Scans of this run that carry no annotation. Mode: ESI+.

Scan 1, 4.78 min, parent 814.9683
strong (>30%): 386.9280 527.7406 797.3653 615.0921 702.5499 571.0218 699.5920 430.7137 475.2912 751.2126 739.3351 795.4596 769.0222 638.0862 777.0217 487.8966 527.0530 670.9904

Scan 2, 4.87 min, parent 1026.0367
strong (>30%): 827.4349 828.3906 781.4326
medium (5-30%): 782.4399 583.2360
weak (<5%): 682.3506 764.4344

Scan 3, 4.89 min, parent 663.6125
strong (>30%): 607.3444 551.1853 608.2516
medium (5-30%): 496.1275 495.1832 552.3571 643.1121 552.1208 529.1157 362.8037 512.2405 367.8342 390.7473 646.2104 368.9906 634.0654 626.8345 617.5227

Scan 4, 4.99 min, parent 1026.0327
strong (>30%): 827.4102 781.4283 828.3688
medium (5-30%): 531.1339 583.2847 782.4824 928.3036 991.6475 988.3297 682.3718 768.1784 515.1799 783.3030 455.0133 527.1207 829.4394 1008.5269 1006.6674

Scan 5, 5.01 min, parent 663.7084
strong (>30%): 551.2363 607.2467 495.1026 607.3759
medium (5-30%): 552.4653 496.1168 552.2017 608.3746 618.2094 451.8031 646.3658 532.9907 602.0219 566.2406 298.7420 644.8347 289.8654 397.8661

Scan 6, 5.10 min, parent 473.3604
strong (>30%): 437.1188 455.0561 435.0342 384.9845 456.0793 337.0127 453.0041 438.0621 414.9016 281.0844 207.0366
medium (5-30%): 305.0092 396.9279 416.9291 344.8966 309.0386 377.1158 401.0831

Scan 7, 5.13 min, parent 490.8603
strong (>30%): 473.0454
medium (5-30%): 471.0865 474.0695 472.1210 455.1375 437.0523 393.0238 374.9489 402.9073 334.9383 310.9315 376.0247 344.9868 456.0475 239.9282 367.0718 275.0865 438.2614

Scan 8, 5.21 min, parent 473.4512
strong (>30%): 455.0921 452.9608 437.0069 454.1501 419.0558 456.1555
medium (5-30%): 434.9303 389.3356 339.1296 469.7408 397.0605 369.1474 462.5240 438.1498 407.1691 216.9818 453.8371 278.8326

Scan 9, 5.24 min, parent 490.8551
strong (>30%): 473.0557 471.0621 472.0457 436.1476 455.0586 436.9689 263.0421
medium (5-30%): 296.9259 344.9630 452.9931 327.0382 157.1781 401.0483 471.1736 423.0426 425.0801 186.9918 457.0227

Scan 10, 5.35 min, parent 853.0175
strong (>30%): 706.4418 707.4554
medium (5-30%): 398.1779 708.4439 399.1759
weak (<5%): 560.4135

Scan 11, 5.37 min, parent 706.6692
strong (>30%): 560.2950 398.1409 561.3210
medium (5-30%): 399.1948 562.2512
weak (<5%): 380.2361 366.1497

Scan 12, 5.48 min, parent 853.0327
strong (>30%): 706.4158
medium (5-30%): 707.4426 850.6395 708.4145 706.9194 366.1672 398.1471 816.3862 739.0654 832.4565 704.4328 705.5238 712.4917
weak (<5%): 805.7360 621.1783 824.6171 523.0222 666.3672

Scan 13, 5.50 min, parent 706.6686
strong (>30%): 560.3005 398.1039
medium (5-30%): 562.3298 561.3204 641.0229 689.3259 399.1357 697.8032 659.9445 456.1806 643.1047 578.8039 687.2300 324.9596 351.0529 479.1178 614.1472 263.0217

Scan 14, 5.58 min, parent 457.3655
strong (>30%): 439.0691 437.0522 421.0624
medium (5-30%): 440.1570 292.9664 438.1209 305.0454 323.0306 264.9904 291.0965 369.0093 297.0458 402.9717 223.1372 350.9765 419.0930 259.0318 183.0105

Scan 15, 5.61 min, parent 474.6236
strong (>30%): 455.1018 457.0807 437.0596 419.0897 439.1605 420.9887
medium (5-30%): 438.0716 298.9233 345.0955 454.0369 300.9999 308.8937 397.0278 456.0840 311.9285 401.0119 283.0724 261.0023

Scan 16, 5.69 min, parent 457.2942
strong (>30%): 421.0715 439.0776 437.0983 409.0903 422.0443 440.1004
medium (5-30%): 267.0307 419.0424 281.0265 381.0225 369.0155 351.0419 403.1821 438.0413 283.0354 263.0240 265.0064 404.1205

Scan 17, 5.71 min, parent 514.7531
strong (>30%): 387.0416 495.0751
medium (5-30%): 496.0525 497.0964 388.0414 317.0005 402.9959 382.9648 439.0898 444.8765 456.9723 402.1404 498.1133 477.1894 438.1156 453.0864 423.2094 415.0846

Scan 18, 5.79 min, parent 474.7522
strong (>30%): 455.0761 347.0402 457.1068 437.0124 439.0612 456.1005 419.0790 263.0363 299.0446
medium (5-30%): 221.0684 277.0089 421.0233 329.0230 438.0855 360.9792 171.0036 263.9546 218.9473

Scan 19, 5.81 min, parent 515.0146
strong (>30%): 495.0686 387.0417 496.1809 388.0426 497.0455
medium (5-30%): 455.0338 405.0392 442.9737 497.2345 445.0916 468.8756 402.0323 426.9771 403.0722 177.9280 244.9849 498.1766 477.0847

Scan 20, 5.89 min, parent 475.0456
strong (>30%): 455.0976 347.0392 457.1040 437.0215 439.0837
medium (5-30%): 456.0842 265.0462 440.1210 421.0980 348.0186 365.0871 391.0395 458.0976 186.9828 385.0313 314.9771 401.0696 419.0539

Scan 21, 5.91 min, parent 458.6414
strong (>30%): 439.0785 441.0628 421.0649 351.0797 440.1142 229.0139 413.1717 423.1273
medium (5-30%): 403.0473 405.1277 363.0933 422.0568 285.0236 352.0475 283.0514 265.0157 311.0359 171.0788

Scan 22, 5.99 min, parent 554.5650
strong (>30%): 442.0018 537.0594 443.8794 536.1023 443.0049
medium (5-30%): 416.8858 535.0582 534.0546 495.0406 486.0126 305.9357 517.1449 507.9552 455.0797 490.4335 535.8260 464.9716 518.1299

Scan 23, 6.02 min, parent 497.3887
strong (>30%): 479.1152 477.0514 438.9766 424.9996 479.9893
medium (5-30%): 437.9871 325.1052 408.9718 396.0588 461.0969 460.0612 429.0739 436.9728 267.9907 450.0749 337.8967 458.9591 463.1333

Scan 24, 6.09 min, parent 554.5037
strong (>30%): 537.0770 507.9130 436.9969 518.0016 462.0256 441.7434 495.2110 468.0529 516.0842 498.5911 535.8931 535.0223 440.1272 473.1157 392.9686 509.0948 383.0216 373.9653

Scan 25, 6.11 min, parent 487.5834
strong (>30%): 469.0860
medium (5-30%): 470.0457 451.1207 452.0894
weak (<5%): 427.0644 411.0069 467.1027 371.0226 295.0004 313.0549 187.0825 468.2119

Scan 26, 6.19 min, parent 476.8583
strong (>30%): 459.1323 457.1071 441.1654
medium (5-30%): 439.1482 423.0897 281.0182 329.0404 460.1705 421.0518 442.1158 393.0660 282.9401 459.9142 188.9627 206.9969 391.1241 333.0912 258.8957

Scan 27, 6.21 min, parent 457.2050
strong (>30%): 437.0614 439.0749 419.0520 421.0686 228.9761
medium (5-30%): 278.9942 440.0832 438.0285 253.0123 283.0128 403.0807 420.0900 339.0522 409.0318 323.0257 297.0291 345.0723 375.0132

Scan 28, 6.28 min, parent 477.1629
strong (>30%): 459.1001 441.1040
medium (5-30%): 301.0401 442.0789 457.1046 460.0870 283.0871 423.0804 206.9932 439.0760 343.0724 405.0966 299.0067 421.0786 188.9850 458.0501 318.9990 411.1103

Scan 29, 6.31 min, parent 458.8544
strong (>30%): 441.1330 439.0877 423.1216
medium (5-30%): 421.0750 285.0287 440.0717 283.0826 264.9825 365.0444 403.1155 300.9917 267.0863 325.0423 307.0579 393.0991 299.0069 424.0539 335.0596

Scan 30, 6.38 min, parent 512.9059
strong (>30%): 387.0444
medium (5-30%): 316.9962 403.0211 388.0113 442.9573 495.1233
weak (<5%): 493.0546 318.0269 329.0266 454.9900

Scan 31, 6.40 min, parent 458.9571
strong (>30%): 441.0737 439.0715 421.0873 423.0592 403.0551
medium (5-30%): 363.0443 440.0902 295.0300 405.1234 355.0380 285.0127 411.1037 296.9946 442.0746 283.0583 263.0427 333.0406 281.0749

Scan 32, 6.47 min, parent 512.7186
strong (>30%): 403.0249 387.0105
medium (5-30%): 404.0550 493.0607 494.0742 495.0501 387.9984 316.9200 385.0685 405.0840 423.0737 475.0891 344.9437 402.0343 476.0663 466.0637 496.0292
weak (<5%): 492.0613

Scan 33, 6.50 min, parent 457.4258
strong (>30%): 437.0546 439.0734 421.0840
medium (5-30%): 419.0710 440.1430 403.0656 438.0335 363.0434 283.0123 212.9883 407.0987 408.9736 338.9806 347.0256 265.1345 393.0256 391.0398 281.0190

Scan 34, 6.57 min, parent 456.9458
strong (>30%): 437.0736 439.0699 419.0429 391.0927 421.0669
medium (5-30%): 438.0248 229.0421 401.0315 409.0583 403.1137 420.0372 265.0244 422.0709 171.0641 262.9514 266.9930 368.9996 283.0449

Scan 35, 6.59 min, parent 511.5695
strong (>30%): 387.0308 385.0652 453.0684
medium (5-30%): 493.1197 344.9800 403.0165 492.1142 386.0353 454.0278 491.1150 495.1405 404.0304 400.9875
weak (<5%): 345.9616 475.9280 316.9293 494.1753

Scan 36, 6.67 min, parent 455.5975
strong (>30%): 437.0824 438.0024 420.0962 419.0632
medium (5-30%): 435.0475 401.0783 225.0091 281.0233 439.1075 435.9964 264.9745 211.0763 407.0823 267.1439 229.0684 262.9852 379.0192 285.0769

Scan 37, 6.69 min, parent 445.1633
strong (>30%): 427.1020
medium (5-30%): 428.1137 425.0809 407.1256 426.0453
weak (<5%): 391.0255 409.0386 266.9909

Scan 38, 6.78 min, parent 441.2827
strong (>30%): 423.1108 267.0390 405.0664 245.0570 285.0500
medium (5-30%): 209.0306 421.0900 424.1387 365.0460 243.9807 242.9971 229.1079 227.0598 268.0128 283.0714 265.0237 257.0753 187.0279

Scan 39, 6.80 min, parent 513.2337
strong (>30%): 387.0007 495.0938
medium (5-30%): 369.0979 387.9415 493.0200 483.1049 385.0349 477.0718 496.1186 477.9926 343.0217 468.0393 459.2903 253.0220 476.2130 484.0861 473.0345 385.9728

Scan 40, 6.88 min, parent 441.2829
strong (>30%): 423.0593 267.0311 421.0688 209.0238 405.0799 245.0457 285.0713
medium (5-30%): 424.0578 242.9821 244.0302 227.0505 229.0069 283.0660 186.9994 422.0847 393.1291 265.0265 406.0809

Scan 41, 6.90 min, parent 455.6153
strong (>30%): 437.0343 439.1218
medium (5-30%): 419.1007 438.0273 434.9974 267.0798 281.0591 421.1357 420.0632 283.0669 263.0051 269.0384 209.0797 408.0956 436.1176 212.9592 296.9077 301.0667

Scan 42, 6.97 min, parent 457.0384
strong (>30%): 439.0986 437.0656 421.0103
medium (5-30%): 440.1115 267.0510 419.1087 438.0978 403.0765 391.0168 411.0641 329.0401 397.0017 295.1021 211.0743 427.0956 269.1487 281.0711 353.0001

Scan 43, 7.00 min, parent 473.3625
strong (>30%): 453.0810 455.0531 329.0121 435.1028 299.0044 311.0625 437.0781 454.1398
medium (5-30%): 456.1139 278.9988 425.0595 387.0792 300.0532 330.0361 345.0341 438.1078 176.9172 243.0834

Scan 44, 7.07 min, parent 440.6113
strong (>30%): 421.0961 423.0744
medium (5-30%): 393.0705 422.0891 405.0850 403.0682 267.0374 281.0227 283.0185 299.0455 409.0514 285.1060 317.0028 293.0853 411.0618 251.0190 279.0694 187.0359

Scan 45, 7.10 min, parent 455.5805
strong (>30%): 437.0449 419.0742 434.9797 409.0814
medium (5-30%): 438.0847 407.0174 420.0495 381.1912 247.0117 263.0310 357.0959 401.0676 265.0582 208.9529 393.1166 324.9779 425.0189 283.1029

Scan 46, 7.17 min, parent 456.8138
strong (>30%): 439.1043 437.0542 421.0690
medium (5-30%): 347.0350 419.1098 393.1233 403.1006 438.0808 329.0595 409.0673 285.0100 394.0997 262.9271 420.0345 440.0258 171.1000 323.0239 411.1155

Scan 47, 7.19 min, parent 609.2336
strong (>30%): 475.0338 477.0458 573.1665 575.0925 590.1915
medium (5-30%): 574.1978 392.9081 577.1201 592.2089 260.9751 343.0172 493.0849 576.1512 591.1133 478.0251 533.9219 589.2167 358.9648

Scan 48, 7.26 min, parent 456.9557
strong (>30%): 437.0905 439.0899 421.0909
medium (5-30%): 438.1125 285.0283 409.0944 419.0813 403.0603 265.0704 391.0422 427.0942 267.0496 407.0783 309.0273 401.0908 420.0631 291.0506 324.9609

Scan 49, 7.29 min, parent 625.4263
strong (>30%): 493.0399 591.2328 392.9315
medium (5-30%): 593.1938 494.0823 260.9772 592.2707 360.9880 292.9404 258.9820 491.0151 607.1992 321.0161 442.9802 462.0335
weak (<5%): 489.1179 459.1911 575.2226

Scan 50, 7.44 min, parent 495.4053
strong (>30%): 387.0088 388.0334
medium (5-30%): 475.1015 477.1659 478.1445 476.1044 369.0255 459.1326 457.0718 423.0172
weak (<5%): 291.1092 435.0101 404.9513

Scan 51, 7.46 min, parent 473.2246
strong (>30%): 347.0483 455.1190 453.0906 437.0629
medium (5-30%): 347.9913 456.0900 454.0779 301.0242 435.0760 425.0958 419.0533 270.9145 401.0487 437.9613 409.0527 407.0495 384.9709 345.0671

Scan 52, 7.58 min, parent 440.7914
strong (>30%): 421.0542 423.0980 422.0302 405.0212
medium (5-30%): 403.0879 280.9628 285.0398 365.0970 279.0120 265.0341 267.0849 379.1074 283.0004 226.9710 393.0629 201.0352 391.0241 405.2398

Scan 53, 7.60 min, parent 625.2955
strong (>30%): 503.9986 504.4594 493.0021
medium (5-30%): 607.1978 591.2329 509.1120 504.9445 605.9723 553.1185 465.0379 443.6609 383.0012 491.1072 568.1201 361.0091 392.9589 514.3218 338.2720

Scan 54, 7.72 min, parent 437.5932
strong (>30%): 302.9694 419.0930
medium (5-30%): 417.1087 377.0139 420.0273 391.0420 418.0892 254.9450 304.9772 258.9576 409.0858 279.0175 372.9353 293.0072 409.9952 304.0132 280.9666 276.9448

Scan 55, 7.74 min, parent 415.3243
strong (>30%): 119.0813
medium (5-30%): 294.9785 133.0351 126.9978 397.0047 276.9662 246.9509 120.0893 258.9371
weak (<5%): 395.0703

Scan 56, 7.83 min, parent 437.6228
strong (>30%): 268.0338 419.0536 391.0416
medium (5-30%): 302.9726 263.0401 389.0112 407.1243 268.9862 266.0333 409.0249 267.0192 402.1316 367.0074 383.0179 421.1356 363.0258 307.0289 323.1084

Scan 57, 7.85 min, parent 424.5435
strong (>30%): 405.0968 407.0881 406.0768
medium (5-30%): 283.0489 335.0267 265.0241 227.0415 337.0947 387.0972 389.0891 229.0685 353.0268 263.0853 388.0990 244.9157 377.1064 355.0438 363.0594

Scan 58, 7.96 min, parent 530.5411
strong (>30%): 512.2563 494.2444
medium (5-30%): 513.2172 412.1001 496.2410 372.0686 495.2606 497.2401 476.2137
weak (<5%): 390.0975 236.0064 413.0999

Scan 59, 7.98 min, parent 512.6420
strong (>30%): 494.2097 495.2035
medium (5-30%): 236.0322 412.0690 372.0426 358.0989 476.2647
weak (<5%): 493.1940 413.0693 496.2798 318.1218

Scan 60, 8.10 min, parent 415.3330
strong (>30%): 119.0476
medium (5-30%): 396.9744 276.9640 294.9504 132.9959 279.0312
weak (<5%): 127.0060 259.0827 246.9541

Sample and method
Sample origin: Fungi
Instrument: amaZon X
Preparation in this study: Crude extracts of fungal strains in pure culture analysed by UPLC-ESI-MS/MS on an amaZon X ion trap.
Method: UPLC-ESI-MS/MS, amaZon X
Material: crude extract of pure fungal culture
Setting: root endosphere isolate
Study: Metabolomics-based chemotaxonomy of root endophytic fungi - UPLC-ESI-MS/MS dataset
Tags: Endophytes, Fungi
